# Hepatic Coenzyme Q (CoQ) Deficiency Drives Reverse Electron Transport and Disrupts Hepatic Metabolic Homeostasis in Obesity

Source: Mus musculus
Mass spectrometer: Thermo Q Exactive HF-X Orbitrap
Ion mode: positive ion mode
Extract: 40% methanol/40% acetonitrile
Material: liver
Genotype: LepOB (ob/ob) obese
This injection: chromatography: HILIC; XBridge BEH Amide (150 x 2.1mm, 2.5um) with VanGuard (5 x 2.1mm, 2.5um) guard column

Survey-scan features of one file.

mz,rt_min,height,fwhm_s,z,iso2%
205.170,7.58,2.6e4,67,-,-
190.119,7.58,1.9e4,8,-,-
250.949,7.58,1.6e4,11,-,-
185.033,7.60,6.8e4,20,-,-
220.106,7.63,6.3e4,8,-,-
154.134,7.63,5.7e4,8,-,-
274.910,7.63,5.2e4,12,-,-
300.126,7.63,3.6e4,113,-,-
308.886,7.63,1.6e4,11,-,-
318.065,7.63,1.6e4,7,-,-
172.170,7.63,1.6e4,10,-,-
150.014,7.65,1.0e5,12,-,-
340.882,7.65,2.1e4,11,-,-
247.982,7.65,2.0e4,5,-,-
204.018,7.65,2.0e4,8,-,-
226.000,7.65,1.8e4,8,-,-
159.996,7.65,1.7e4,7,-,-
250.892,7.65,1.6e4,10,-,-
171.996,7.67,2.1e4,8,-,-
350.897,7.67,1.9e4,11,-,-
351.099,7.67,1.8e4,81,-,-
205.972,7.67,1.8e4,10,-,-
334.865,7.67,1.6e4,10,-,-
304.139,7.70,4.3e4,10,-,-
157.134,7.70,1.5e4,14,-,-
397.124,7.72,2.6e4,9,-,-
120.066,7.74,5.0e4,9,-,-
130.087,7.74,4.5e4,9,-,-
189.087,7.74,3.2e4,11,-,-
250.941,7.74,3.1e4,73,-,-
315.985,7.74,2.3e4,5,-,-
191.075,7.74,1.8e4,11,-,-
195.003,7.76,6.3e4,7,-,-
290.160,7.76,5.3e4,12,-,-
220.957,7.76,3.8e4,9,-,-
275.992,7.76,3.7e4,7,-,-
314.031,7.76,3.6e4,7,-,-
289.072,7.76,3.5e4,14,-,-
336.013,7.76,2.4e4,8,-,-
342.031,7.76,2.4e4,5,-,-
